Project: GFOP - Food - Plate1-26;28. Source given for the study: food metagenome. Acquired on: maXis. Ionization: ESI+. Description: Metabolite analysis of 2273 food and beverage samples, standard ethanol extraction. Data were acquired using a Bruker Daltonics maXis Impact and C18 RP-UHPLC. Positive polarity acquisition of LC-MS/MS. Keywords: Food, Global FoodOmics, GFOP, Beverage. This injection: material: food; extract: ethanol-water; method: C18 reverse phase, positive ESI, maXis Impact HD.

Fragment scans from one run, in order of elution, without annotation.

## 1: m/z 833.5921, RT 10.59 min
MAJOR: 184.0736, 830.0632, 830.5637 | MINOR: 99.0798, 117.0900, 157.0999, 157.1211, 175.1325, 185.0803, 186.1238, 191.1445, 233.1744, 286.2219, 313.1997, 389.2488, 447.2951, 505.3308, 506.3344, 563.3742, 621.4233, 679.4590, 680.4641, 737.5031, 795.5383, 829.5583, 831.0611, 831.5696, 833.5825

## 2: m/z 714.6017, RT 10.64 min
MAJOR: 714.6017 | MINOR: 184.0742, 696.5629, 696.6094, 711.4351, 711.4990, 712.4337, 712.5168, 712.5867

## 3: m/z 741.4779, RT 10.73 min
MAJOR: 184.0732, 739.4792, 741.4770 | MINOR: 184.0370, 185.0760, 313.2746, 597.4882, 598.4904, 623.3842, 624.3914, 641.3555, 679.4471, 738.4951

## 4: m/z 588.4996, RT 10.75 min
MAJOR: 191.1425, 290.2473 | MINOR: 82.0661, 94.0660, 97.0995, 109.0645, 121.0638, 122.0685, 145.1005, 181.1596, 191.0967, 192.1464, 193.1558, 261.2218, 272.2370, 273.2256, 278.2495, 284.2944, 286.2184, 291.2445, 304.2366, 308.2586, 376.3603, 394.3695, 556.5115, 558.0206, 574.5212, 586.0618

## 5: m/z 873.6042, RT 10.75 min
MAJOR: 873.6025 | MINOR: 117.0894, 157.1056, 175.1310, 184.0725, 185.0756, 186.1246, 215.1463, 371.2481, 389.2517, 505.3261, 563.3770, 621.4319, 679.4698, 737.4994, 795.5457, 844.0624, 854.5917, 871.5978

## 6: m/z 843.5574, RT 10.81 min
MAJOR: 184.0725, 843.5573 | MINOR: 87.0434, 125.0022, 185.0761, 200.1217, 229.1395, 417.2472, 475.2838, 533.3204, 591.3718, 592.3876, 649.4175, 707.4585, 708.4686, 765.4730, 765.5098, 820.5618, 821.0498, 823.5433, 840.5643, 841.0825, 841.5354, 841.5814

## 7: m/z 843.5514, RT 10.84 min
MAJOR: 184.0739, 843.5568 | MINOR: 185.0757, 191.1421, 475.2888, 533.3362, 840.5927, 841.0844, 841.5195, 841.5801

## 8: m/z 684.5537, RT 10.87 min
MAJOR: 684.5531 | MINOR: 119.0858, 121.0633, 184.0722, 191.1438, 386.3394, 681.4017, 681.5046, 682.4203, 682.5101, 682.5428

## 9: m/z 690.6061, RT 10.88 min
MAJOR: 193.1591 | MINOR: 127.1125, 145.1009, 146.1000, 162.1274, 163.1096, 184.0739, 194.1620, 197.1537, 259.2052, 271.2047, 276.2354, 288.2314, 289.2200, 290.2493, 294.2430, 306.2438, 307.2379, 324.2536, 366.3770, 636.5740, 654.5848, 655.5914, 672.5936, 673.6043, 687.5012, 687.5668, 688.5792

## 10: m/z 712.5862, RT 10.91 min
MAJOR: 712.5856 | MINOR: 184.0727, 497.2820, 586.4772, 710.5681

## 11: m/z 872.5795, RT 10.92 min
MAJOR: 872.5767 | MINOR: 87.0434, 99.0798, 184.0722, 185.0814, 200.1221, 203.1283, 341.1982, 417.2477, 475.2861, 476.2885, 533.3283, 591.3688, 592.3690, 649.4148, 650.4283, 707.4630, 765.5044, 766.4924, 823.5450, 849.5776, 850.0753, 870.1013, 870.6088

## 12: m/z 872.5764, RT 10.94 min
MAJOR: 872.5791 | MINOR: 99.0809, 157.1208, 175.1320, 184.0736, 200.1183, 261.1714, 417.2451, 475.2913, 533.3331, 591.3697, 649.4139, 707.4609, 765.4975, 823.5467, 849.5660, 850.0784, 870.0828, 870.6046

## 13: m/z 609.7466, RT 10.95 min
MAJOR: 609.7473 | MINOR: 184.0723, 239.0899, 563.5497, 607.4107, 607.4778, 607.5239

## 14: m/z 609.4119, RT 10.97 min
MAJOR: 609.4126 | MINOR: 165.0843, 184.0705, 239.0897, 607.4521, 607.5178

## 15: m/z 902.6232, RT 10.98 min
MAJOR: 902.6239 | MINOR: 115.0745, 117.0886, 157.1069, 157.1244, 175.1364, 447.2887, 448.2989, 505.3350, 577.5262, 621.4232, 679.4638, 737.5087, 795.5390, 853.5910, 873.0879

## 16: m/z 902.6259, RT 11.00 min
MAJOR: 902.6246 | MINOR: 117.0946, 184.0741, 577.5192, 603.5403, 621.4182, 899.6336

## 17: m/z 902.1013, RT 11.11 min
MAJOR: 902.1014 | MINOR: 87.0440, 157.1198, 200.1194, 319.2109, 341.1956, 417.2426, 475.3004, 533.3273, 551.5042, 577.5245, 591.3739, 592.3768, 649.4185, 650.4148, 707.4592, 708.4642, 765.5050, 823.5319, 878.5739, 879.1102, 881.5781, 899.1328, 899.6260, 900.1373

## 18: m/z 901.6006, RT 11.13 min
MAJOR: 901.5997 | MINOR: 87.0427, 115.0755, 157.1224, 200.1198, 229.1429, 359.2015, 417.2504, 418.2429, 475.2938, 533.3257, 578.5222, 591.3826, 592.3772, 649.4163, 650.3973, 707.4540, 708.4592, 765.5093, 823.5549, 878.6053, 881.5806, 882.5872, 899.1276, 899.6273

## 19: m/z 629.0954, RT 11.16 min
MAJOR: 629.0950 | MINOR: 319.2258, 380.2487, 409.2620, 505.3454, 626.4837, 627.4891

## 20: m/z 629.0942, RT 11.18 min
MAJOR: 629.0949 | MINOR: 319.2266, 389.2548, 447.3074, 563.3797, 585.5473, 621.4267

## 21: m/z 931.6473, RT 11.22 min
MAJOR: 931.6445 | MINOR: 157.1207, 447.2928, 563.3815, 577.5214, 578.5369, 603.5350, 604.5461, 621.4178, 737.5159, 796.5402, 853.5885

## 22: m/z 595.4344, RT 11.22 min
MAJOR: 227.0882, 595.4366 | MINOR: 177.0552, 209.0808

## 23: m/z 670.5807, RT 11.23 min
MAJOR: 191.1434 | MINOR: 121.0647, 122.0716, 125.0984, 147.0829, 164.1067, 184.0738, 192.1472, 193.1557, 257.1941, 268.2060, 269.1878, 270.1905, 286.2173, 287.2010, 512.4443, 634.5502, 652.5645, 667.4058, 667.5424, 668.4054

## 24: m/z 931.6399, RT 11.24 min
MAJOR: 931.6419 | MINOR: 115.0741, 117.0903, 197.1132, 447.2924, 533.3226, 563.3736, 577.5200, 578.5275, 591.3740, 603.5380, 604.5383, 622.4261, 649.4160, 707.4531, 737.5087, 765.4884, 907.6324, 908.1239, 928.6368

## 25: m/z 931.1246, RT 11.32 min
MAJOR: 931.1240 | MINOR: 87.0439, 99.0821, 157.1180, 200.1242, 229.1428, 417.2470, 533.3362, 577.5278, 578.5178, 579.5300, 591.3790, 603.5343, 604.5463, 605.5405, 649.4156, 707.4545, 765.5140, 823.5528, 908.1049, 928.1490, 928.6375, 929.1438

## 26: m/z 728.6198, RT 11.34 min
MAJOR: 728.6189 | MINOR: 685.4390, 725.4462, 725.6236, 726.4417, 726.5931

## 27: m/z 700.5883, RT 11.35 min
MAJOR: 700.5880 | MINOR: 668.5663, 669.5630, 670.5669, 671.5809, 697.5075, 697.5502, 698.4538, 698.5781, 698.9557

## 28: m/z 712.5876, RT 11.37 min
MAJOR: 712.5868 | MINOR: 184.0741, 694.5706, 695.5900, 709.5505, 710.5139, 710.5737

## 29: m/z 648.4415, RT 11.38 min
MAJOR: 648.4428 | MINOR: 110.0937, 181.1550, 193.1589, 278.2491, 290.2479, 291.2400, 308.2579, 309.2620, 380.2478, 409.2716, 430.4001, 610.5559, 611.5640, 627.5244, 628.5118, 628.5653, 629.5635, 645.5221, 646.5146

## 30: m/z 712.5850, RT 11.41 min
MAJOR: 712.5869 | MINOR: 414.3683, 431.3772, 694.5775, 710.5251, 710.5741

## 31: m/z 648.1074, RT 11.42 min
MAJOR: 648.1066 | MINOR: 181.1573, 264.2695, 278.2484, 290.2497, 380.2553, 447.2977, 467.3103, 467.8063, 496.3279, 610.5615, 645.4998, 646.5168

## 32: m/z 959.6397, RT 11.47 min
MAJOR: 959.6420 | MINOR: 99.0798, 117.0910, 200.1219, 417.2467, 475.2908, 591.3754, 621.4218, 649.4216, 679.4594, 707.4498, 708.4708, 765.4921, 853.5856, 881.5657, 939.6283, 957.6762

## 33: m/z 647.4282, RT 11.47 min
MAJOR: 647.4250 | MINOR: 306.2434, 409.2677, 447.2951, 448.2959, 467.3055, 505.3358, 632.0903, 632.4165, 632.7568, 645.5061

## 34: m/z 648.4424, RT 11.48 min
MAJOR: 648.4420 | MINOR: 389.2554, 409.2665, 447.2915, 467.3109, 475.2890, 632.0859, 632.4337, 643.5331, 645.5508, 646.4724

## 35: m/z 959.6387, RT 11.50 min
MAJOR: 959.6417 | MINOR: 87.0428, 99.0805, 417.2462, 475.2959, 533.3270, 649.4106, 707.4539, 765.5083, 823.5421, 957.1606, 957.6489

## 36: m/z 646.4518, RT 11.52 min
MAJOR: 277.1045, 313.1984, 417.2596, 438.2945, 447.2938, 452.2864, 467.3055, 632.0909, 632.4316, 643.5221

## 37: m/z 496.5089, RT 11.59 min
MAJOR: 268.2996, 494.5677 | MINOR: 228.2338, 269.2982, 270.3118, 287.3115, 478.4933, 479.4946

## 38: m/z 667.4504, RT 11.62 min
MAJOR: 667.4512 | MINOR: 409.2660, 664.4763, 665.5135

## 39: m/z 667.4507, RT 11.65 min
MAJOR: 667.4503 | MINOR: 438.2944, 447.2886, 651.4429, 665.4870

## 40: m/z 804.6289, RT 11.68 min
MAJOR: 804.6370 | MINOR: 184.0728, 722.5562, 801.5224, 802.5717

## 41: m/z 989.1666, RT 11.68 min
MAJOR: 989.1643 | MINOR: 621.3808, 707.4625, 986.1945

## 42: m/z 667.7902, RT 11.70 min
MAJOR: 667.7878 | MINOR: 351.2274, 380.2520, 394.2470, 409.2716, 467.3111, 505.3477, 506.3307, 563.3780, 651.4372, 651.7776

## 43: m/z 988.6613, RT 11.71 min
MAJOR: 988.6619 | MINOR: 649.4223, 823.5463, 986.1767

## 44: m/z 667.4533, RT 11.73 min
MAJOR: 667.4537 | MINOR: 175.1320, 417.2480, 438.2855, 447.2829, 467.3048, 525.3495, 563.3757, 646.4316, 651.4420, 651.7681, 652.1019

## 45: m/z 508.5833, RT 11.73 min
MAJOR: 508.5846 | MINOR: 507.3267, 508.3471

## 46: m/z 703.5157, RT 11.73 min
MAJOR: 703.5145 | MINOR: 421.2519, 449.2864, 475.3070, 549.4877, 550.4885, 571.4714, 700.5822, 701.4976

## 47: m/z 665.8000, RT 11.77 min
MAJOR: 439.2077, 495.2675, 496.2703, 551.3311, 552.3327, 607.3926, 608.3956, 663.4545 | MINOR: 383.1420, 440.2065, 505.3346, 651.4388

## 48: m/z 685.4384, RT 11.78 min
MAJOR: 685.4386

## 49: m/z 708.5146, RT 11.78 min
MAJOR: 495.2674, 551.3304, 552.3347, 607.3931, 608.3964, 663.4556, 664.4570 | MINOR: 136.1115, 147.1170, 148.1150, 290.2425, 439.2065, 440.2139, 496.2691, 497.2755, 553.3381, 554.3286, 609.3968, 656.5927, 657.6067, 665.4666, 705.5158, 705.8027, 706.5399, 708.5063

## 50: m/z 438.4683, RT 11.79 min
MAJOR: 438.4688 | MINOR: 186.1833, 352.6776, 436.4518

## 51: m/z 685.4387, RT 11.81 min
MAJOR: 685.4384
